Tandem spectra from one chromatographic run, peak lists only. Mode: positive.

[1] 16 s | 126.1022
97.0718:5 108.0100:6 109.0759:23 126.1002:100

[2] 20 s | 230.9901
85.9641:6 90.0484:8 114.0908:13 114.8929:9 116.0709:9 119.0231:8 128.0743:10 133.0603:21 143.0879:6 144.0270:8 149.0261:7 153.0087:11 156.9704:12 159.0237:10 161.0266:12 169.0518:7 171.0267:13 172.1373:6 173.0213:7 176.0138:8 176.9902:8 187.0338:14 188.1084:8 189.0339:10 197.0647:6 201.0496:6 203.0764:7 205.0024:8 208.0191:7 208.0879:10 212.0631:6 213.1010:8 213.1239:6 214.0782:7 229.1555:9 230.9902:100

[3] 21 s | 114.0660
86.0579:10 99.0459:15 114.0649:100

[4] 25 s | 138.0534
111.0076:100 112.0114:10 121.0556:13 123.0275:17 138.0545:62

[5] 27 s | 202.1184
113.1145:5 121.0683:9 126.0999:5 130.0493:7 133.0640:5 134.0228:8 137.0319:8 155.0462:6 156.1338:5 157.0748:6 158.1297:4 160.1010:5 160.9668:5 173.0442:5 174.9688:6 178.9816:6 181.0124:7 193.0155:5 197.9942:8 202.1154:100

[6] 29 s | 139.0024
98.9866:11 111.0064:59 112.0078:11 121.0653:9 128.0449:17 138.9987:100

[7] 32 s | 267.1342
93.0731:3 110.0965:7 119.0312:3 120.0104:4 126.0948:4 130.0920:3 131.0919:3 136.0624:57 144.9881:5 169.0417:4 204.0848:3 213.9763:3 218.9594:3 226.9837:3 242.9958:4 251.0612:3 267.1337:100

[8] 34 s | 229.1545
115.9715:6 119.9815:6 142.0874:5 146.9633:4 154.0870:6 156.1063:13 162.9930:6 164.9830:6 168.0634:10 169.0687:5 170.0396:6 170.0764:5 171.9669:5 175.0427:7 205.0016:7 211.0990:15 220.0434:4 229.1527:100

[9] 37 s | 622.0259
123.9923:7 206.1267:8 209.9976:4 215.0761:8 226.9714:7 243.9300:4 244.9264:5 245.9336:5 248.9841:5 267.9534:8 269.9387:5 272.9514:7 274.9324:13 284.8711:5 290.9305:7 291.9406:7 305.0548:6 331.9551:7 334.1733:7 335.9244:6 376.0208:7 388.9520:8 393.2392:5 397.4752:6 456.0511:6 457.9848:6 460.7689:6 473.9943:5 477.9886:6 494.0068:7 506.0953:7 521.9697:5 564.0530:9 585.9938:10 619.2310:7 622.0312:100

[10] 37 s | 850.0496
209.0380:5 257.9366:6 282.8815:4 322.0234:4 322.9774:6 362.9363:5 382.0009:4 420.9373:6 426.7895:4 523.9405:4 534.9012:4 536.9055:5 544.1066:5 563.9232:6 563.9669:4 627.0792:6 675.9857:10 683.3303:5 693.9807:5 695.9817:5 806.9980:4 808.0013:100 809.0042:13

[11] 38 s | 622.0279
146.9792:5 159.9697:6 168.0038:6 208.0510:4 209.8833:5 222.9625:7 244.0695:4 248.9833:7 265.9690:6 266.1217:7 267.9440:5 274.0771:5 276.9061:5 279.8562:5 290.9250:6 325.0812:6 331.9579:4 340.0639:5 367.9852:7 379.1446:5 382.9990:5 393.9725:7 413.1966:8 413.9448:5 458.9804:7 464.9079:6 465.9920:7 475.9926:9 477.9870:11 519.9998:5 540.0119:7 560.0405:7 563.0948:6 572.8989:8 602.0620:6 622.0307:100

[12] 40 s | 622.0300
140.0716:7 166.0518:5 180.9117:5 199.0875:7 206.9655:4 208.9269:6 244.9229:4 245.9398:6 254.9200:7 274.9379:5 311.9408:6 312.9158:5 330.9588:4 331.9514:5 331.9733:4 333.9430:6 348.9063:4 351.9630:7 371.9641:6 398.9707:5 402.9058:5 410.9560:4 411.9692:6 445.9026:6 452.7427:5 453.4608:8 455.9835:8 457.0308:5 472.5474:5 477.9880:7 481.4167:4 511.9924:4 540.0115:12 558.0118:4 564.9542:4 622.0272:100

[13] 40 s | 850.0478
175.9909:7 204.0628:4 227.9626:5 247.0004:5 247.9269:6 248.9936:5 275.0504:8 284.1607:8 309.0421:5 311.1086:5 327.0993:5 376.7897:6 387.9402:5 417.7968:6 439.0235:7 462.9742:9 471.9550:7 494.9340:5 523.9164:5 566.8452:6 574.9424:8 599.8817:6 616.8216:5 635.9833:6 675.9445:5 675.9910:13 696.0003:10 712.9363:5 727.8887:6 739.7543:9 807.8427:6 807.9962:100 808.9997:21 824.9325:5 848.3693:5 850.0595:31

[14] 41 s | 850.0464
167.1186:6 175.0030:6 185.1398:9 193.9933:8 243.9424:5 250.9297:7 299.9217:5 304.9271:7 334.8324:5 337.9452:5 338.9363:8 398.1005:5 411.9435:10 451.9332:6 460.9805:5 480.8794:5 515.9622:5 543.9533:13 553.0172:5 610.1232:5 613.9330:8 628.0295:6 655.9328:6 661.0925:6 675.9704:20 676.9395:6 693.9945:9 694.9973:5 695.9703:6 807.9180:11 808.0037:100 809.0169:19 809.9974:8 813.1696:5 834.7923:5 850.0359:41

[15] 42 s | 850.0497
151.0867:5 156.0925:7 175.9875:8 182.0150:5 182.9727:6 225.9305:5 244.9288:5 245.9349:10 299.9318:8 317.9366:8 319.9292:12 322.1378:7 342.9368:5 348.9661:6 359.9286:5 368.9828:5 426.7741:5 427.9727:5 442.0256:6 453.9970:6 499.3692:7 554.8681:8 584.4752:6 598.9663:7 619.4118:8 655.9441:7 675.9900:10 676.9686:7 693.9938:10 711.1155:8 789.9979:7 808.0049:100 808.7180:5 809.0049:26 839.0239:5 850.0544:34

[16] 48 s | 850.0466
168.0664:7 169.0240:10 271.1436:7 276.9662:7 280.8669:11 281.0780:8 286.1148:6 299.9250:9 320.0809:7 330.9285:6 335.1299:9 376.8926:6 378.9448:6 391.9395:7 395.8799:7 423.7371:8 432.1284:6 440.0017:6 452.0851:7 464.9304:7 465.1560:7 544.9697:6 580.0239:6 587.8110:7 641.5023:7 655.9890:6 675.9868:19 686.8615:7 693.9338:6 727.9131:6 769.6861:6 808.0059:100 808.2949:7 809.0020:12 810.0146:9 850.0458:53

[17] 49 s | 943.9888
190.0459:6 230.0433:5 308.8527:5 319.1274:5 320.0957:4 329.0444:4 342.9404:5 349.9159:4 355.0935:6 365.9211:6 383.9565:12 420.8699:5 443.0261:11 451.9776:4 472.9450:7 548.8607:7 552.7219:6 561.8902:6 565.9623:4 579.9373:4 590.3331:7 599.9498:4 602.9677:5 616.6346:4 616.9634:6 619.8903:6 706.8481:5 712.9686:5 728.8032:6 737.9056:5 776.7411:4 783.9910:8 819.8708:7 835.4375:6 911.6134:4 943.9916:100

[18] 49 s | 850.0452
155.9888:8 162.9637:8 167.9351:8 173.9971:9 188.0545:9 217.1074:7 228.9107:8 245.9373:12 254.9603:10 263.0315:7 300.1062:9 320.9135:8 360.8223:7 367.1539:12 382.0301:7 400.1446:7 403.0485:13 451.9294:7 466.7686:10 489.9321:7 496.8891:8 504.9561:10 538.3566:9 543.9614:12 563.9601:7 565.0165:7 566.9008:10 669.8818:7 675.9887:19 676.9993:10 684.3835:7 745.0278:10 808.0018:100 809.0155:13 830.0751:7 850.0493:48

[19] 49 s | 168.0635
84.9591:41 95.0179:14 98.9818:34 120.9880:14 123.0450:12 124.0373:9 125.9865:9 127.9631:4 139.9782:9 141.0220:6 143.9717:8 143.9965:43 150.0165:10 152.0273:7 152.0715:5 162.0031:12 168.0614:100

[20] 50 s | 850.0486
144.0454:10 151.0554:9 182.9722:7 254.9757:7 260.9434:7 310.1325:6 317.9433:8 326.0922:8 328.9639:5 336.8460:7 359.9407:6 367.9635:6 386.0216:6 391.9320:10 420.8218:6 433.0002:5 459.9205:6 492.7739:8 521.0865:5 523.9459:6 554.1180:5 583.9681:11 588.8541:5 609.0737:9 616.5659:6 635.9839:6 675.9083:6 675.9677:17 683.7288:7 693.9836:12 696.0171:8 791.1318:6 805.4268:6 807.9213:7 807.9965:100 808.9927:13

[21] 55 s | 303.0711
102.0937:6 113.0547:5 114.0666:5 127.0046:7 127.0382:100 128.0401:15 139.0453:6 151.0725:7 159.0209:10 162.9418:7 163.1479:5 173.0153:12 173.0476:6 173.1304:7 181.0845:9 182.0023:8 185.1219:4 189.0842:8 199.9726:5 208.2496:6 224.0925:9 232.8951:5 241.1099:6 242.9902:9 252.1089:5 256.0544:6 257.1881:7 261.0089:6 268.0660:6 277.9991:5 279.9551:5 283.9826:4 300.0375:6 301.1563:5

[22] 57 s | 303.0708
115.0557:5 115.1137:6 117.0204:6 125.0587:5 126.0296:6 127.0396:100 129.0468:6 132.0640:6 133.0352:8 139.0360:6 155.0120:9 173.0451:16 189.9274:6 191.0514:6 204.1273:4 218.9930:6 219.0146:5 220.9516:5 221.0560:7 223.1057:5 234.8559:5 242.0014:5 246.0658:5 255.0248:5 273.0888:5 278.9209:4 279.0461:7 282.0408:5 284.1510:5 285.0686:7 286.0590:5 287.1506:7 301.1308:19 303.0738:31

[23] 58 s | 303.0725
85.0273:13 107.0675:15 125.0698:10 127.0383:100 128.0386:8 129.0579:9 141.0178:12 143.0520:9 159.9733:14 165.0186:6 178.0457:7 185.0090:10 193.9821:11 196.9914:11 202.0547:10 203.0112:10 205.0463:13 221.0538:8 221.9369:11 223.0191:9 223.1089:9 240.1236:8 256.0396:13 259.9320:7 269.0367:13 269.1090:7 274.8956:11 276.9355:9 283.7358:13 285.0560:11 297.0103:6 303.0745:68

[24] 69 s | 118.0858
108.0111:13 118.0872:100

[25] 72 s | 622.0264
207.9862:54 218.9721:62 229.9899:100 240.9086:77 241.9363:69 248.9749:95 265.9625:59 266.3277:72 269.9358:49 287.9475:100 305.1206:49 314.8714:64 331.9490:51 333.9499:64 337.1036:56 346.9329:64 347.2890:46 354.9893:49 382.1708:51 393.9685:85 413.9849:54 416.9602:67 417.8413:51 418.9947:56 433.9787:51 444.8799:56 477.9998:62 480.9918:62 484.0834:85 494.8857:56 513.8990:74 535.5063:62 540.0101:74 558.0047:56 558.9453:62 602.8619:79

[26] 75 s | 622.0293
153.0031:5 185.9474:9 185.9761:9 190.9935:8 211.0537:5 228.9713:8 245.9325:6 268.9114:7 274.9359:15 290.9261:7 317.0810:9 324.8467:8 333.9564:5 347.9761:6 358.9431:5 373.9648:9 381.8544:7 385.8361:5 393.9863:9 413.0062:6 420.0217:6 450.9883:5 471.9894:6 474.9673:7 475.9950:5 477.9944:4 494.9787:5 514.0381:9 523.9683:6 535.2648:3 539.9969:11 552.9495:5 555.7374:6 558.0151:4 565.3115:10 622.0293:100

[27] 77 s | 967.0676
143.0563:9 194.0208:5 206.0398:7 220.9518:6 306.9039:6 319.9268:9 321.9240:5 339.9416:7 379.2192:6 424.9402:7 454.9373:11 491.8559:5 501.5923:6 561.9626:8 565.9635:8 574.8950:9 599.0683:7 629.0488:8 654.8612:6 666.8610:6 698.9180:8 706.8448:6 718.3306:9 771.2445:5 786.7428:10 790.9856:8 792.9300:8 801.7466:7 817.7307:7 866.8630:7 903.7659:5 921.8588:10 922.0056:100 922.8973:7 923.0355:23 925.0386:14

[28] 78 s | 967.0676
159.9735:8 197.0839:7 199.9916:10 216.0699:9 218.9481:6 240.0254:7 259.9226:6 299.9258:8 326.9577:8 389.0092:6 456.9283:7 526.1570:6 535.8038:6 536.6097:6 538.7837:7 543.9489:9 561.9117:6 565.9604:10 611.9227:5 677.9850:9 693.0215:5 718.9738:10 762.0552:8 781.7592:6 789.9847:23 825.1946:6 848.4373:8 869.8756:5 921.8027:10 921.9200:24 922.0118:100 922.9177:9 923.0155:29 924.0030:9 928.0467:8 962.9921:6

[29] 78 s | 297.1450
83.0488:12 84.0780:9 126.0579:5 165.0582:9 169.0361:15 177.0226:8 180.0645:8 195.0331:7 201.0217:9 210.1159:10 211.0515:8 213.0454:10 226.9536:8 234.8968:11 246.9686:7 252.9859:12 270.0446:12 295.1149:13 297.1440:100

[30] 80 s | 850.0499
167.0100:9 247.9181:8 287.0996:13 291.9590:10 338.0505:7 339.9390:11 366.0262:6 366.9967:10 460.9791:7 466.8853:9 521.9661:6 540.7766:7 563.9601:11 583.9423:14 587.0002:7 592.1009:9 622.0010:9 674.9165:8 675.9994:10 676.0327:9 676.9847:16 684.8989:7 685.6208:7 692.8105:7 694.0020:7 730.8599:7 734.0600:8 742.3608:8 778.7654:7 807.8787:17 807.9339:9 807.9999:100 808.8149:9 809.0161:29 810.0109:7 850.0486:43

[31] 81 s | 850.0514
94.0418:8 184.9665:11 212.0940:9 227.9236:6 246.9266:9 262.9928:6 264.0383:8 290.9729:9 337.8823:5 342.0417:9 370.0789:7 378.9591:7 434.8859:7 449.1178:7 460.9690:8 475.0365:6 484.0284:8 490.9157:6 522.0170:8 523.9438:5 545.9678:8 566.0062:6 608.8989:7 632.8622:9 635.9234:7 674.9650:8 675.9921:12 680.8310:5 716.0657:6 747.5761:9 763.4290:6 782.4811:8 807.4310:7 807.9995:100 809.0096:19 850.0530:20

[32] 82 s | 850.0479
209.8784:6 218.9726:7 227.0562:6 245.9362:6 246.9189:7 317.9353:6 360.8796:8 362.8160:8 403.0709:6 407.0186:8 440.0105:8 441.0021:6 479.8705:6 535.6445:6 537.8522:6 563.9691:9 586.9556:7 616.9323:5 635.7990:6 656.0133:11 675.8785:7 676.0013:7 680.9900:6 681.9926:8 697.5511:7 702.5110:7 715.9330:7 784.4548:6 807.9050:7 807.9401:6 807.9939:100 808.8841:6 808.9895:8 809.0438:8 810.0045:14 850.0438:26

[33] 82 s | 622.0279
171.9572:10 183.0736:8 188.9578:7 197.0182:5 202.0490:7 227.9181:6 243.9403:16 245.9426:12 247.9329:6 268.0891:6 269.9388:8 273.0213:7 280.8972:6 291.9328:6 301.9645:6 328.0279:7 331.9540:7 354.9922:7 355.9848:7 361.9363:8 369.9387:8 376.1091:7 377.0732:5 392.1021:9 393.9767:10 395.0927:7 404.0645:6 415.9726:6 455.9818:10 472.7759:7 477.9933:9 488.9217:10 511.9761:6 534.9407:10 540.0012:10 622.0360:100

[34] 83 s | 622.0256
183.0608:6 187.9604:7 205.0487:6 226.0828:6 228.9048:5 244.9225:16 246.9167:6 254.9313:12 257.9383:6 265.9353:6 266.9261:5 266.9870:8 267.0648:7 267.9444:7 268.9117:9 274.9360:5 287.9439:8 288.9312:8 289.9474:8 292.8424:5 331.9533:6 340.9584:7 352.0387:7 354.8208:5 355.0182:5 393.9709:7 426.9464:10 429.9879:6 478.0046:6 478.1364:6 500.9947:5 505.1359:7 517.1199:6 526.9041:7 558.0074:6 622.0304:100

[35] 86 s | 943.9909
126.9425:8 143.0515:10 180.0643:10 182.0806:10 252.0287:9 257.9866:16 314.9533:11 319.9643:7 411.9203:7 427.9503:8 450.9373:7 452.5100:11 468.0868:8 519.9217:10 519.9854:7 520.8380:6 558.9106:10 569.9156:7 592.8580:9 612.8718:6 621.0283:8 634.8400:7 634.9073:8 650.5188:9 706.9170:8 724.7673:10 731.8212:11 743.4099:12 777.4583:10 781.9052:16 826.7405:7 839.7746:8 853.9533:7 872.7222:8 900.9205:13 943.9918:100

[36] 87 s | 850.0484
83.0274:6 175.0373:6 185.9499:6 191.0130:6 212.0842:6 243.9994:9 320.9201:5 367.0308:7 381.0819:5 451.9324:5 451.9575:6 472.9786:9 486.9408:6 506.8729:5 507.8772:8 515.9499:8 519.7943:6 521.1031:6 521.8905:5 537.0574:5 551.1292:6 563.9703:25 569.9986:5 675.9775:10 734.0248:6 751.8475:6 794.9272:12 799.9260:6 803.7019:7 807.9952:100 808.8585:6 809.0076:29 809.0631:13 809.9832:7 812.8408:6 850.0507:35

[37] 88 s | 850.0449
155.0822:7 173.9889:9 203.0052:7 221.9554:8 227.9264:7 229.9222:7 245.9324:20 247.9348:8 257.9740:16 298.9500:7 299.9187:10 346.3260:9 367.9635:7 390.1113:10 391.0065:7 411.9351:8 480.0162:7 524.0472:7 552.0137:10 556.9675:9 583.9846:12 584.0984:7 589.5581:8 661.9061:9 675.9787:18 676.3121:10 679.9408:9 699.4614:11 712.4227:7 757.3268:9 807.9120:14 808.0100:100 809.0125:17 822.0320:7 846.9988:7 850.0501:32

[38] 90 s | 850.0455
135.0061:6 143.0574:5 182.0694:6 192.9961:5 194.9424:7 212.8630:6 236.9575:6 240.0119:8 245.9380:7 254.9399:8 298.9739:6 317.9376:7 369.1181:5 406.7629:6 416.9367:7 431.9525:9 524.9578:8 526.8910:5 532.7834:5 546.8423:7 554.0125:9 563.9703:12 591.9760:5 616.8930:6 655.9747:7 656.9927:8 675.9720:9 696.4254:6 718.0787:7 736.5387:6 746.9561:6 758.2792:7 796.9756:7 807.9977:100 808.9991:7 839.3003:7

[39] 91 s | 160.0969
76.0388:100 83.0409:7 85.0275:6 85.0631:57 86.0685:4 97.9679:5 113.9646:10 115.9619:5 130.9666:5 131.9776:14 141.0789:4 141.9198:4 141.9605:19 142.0832:5 160.0963:72

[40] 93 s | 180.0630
116.9339:23 124.0383:27 134.9839:27 135.0551:88 135.1372:20 177.0244:14 180.0636:100

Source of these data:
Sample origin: Mus musculus
Instrument: Bruker impact HD (Q-TOF)
Material: urine
Time: embryonic day 17.5
Study: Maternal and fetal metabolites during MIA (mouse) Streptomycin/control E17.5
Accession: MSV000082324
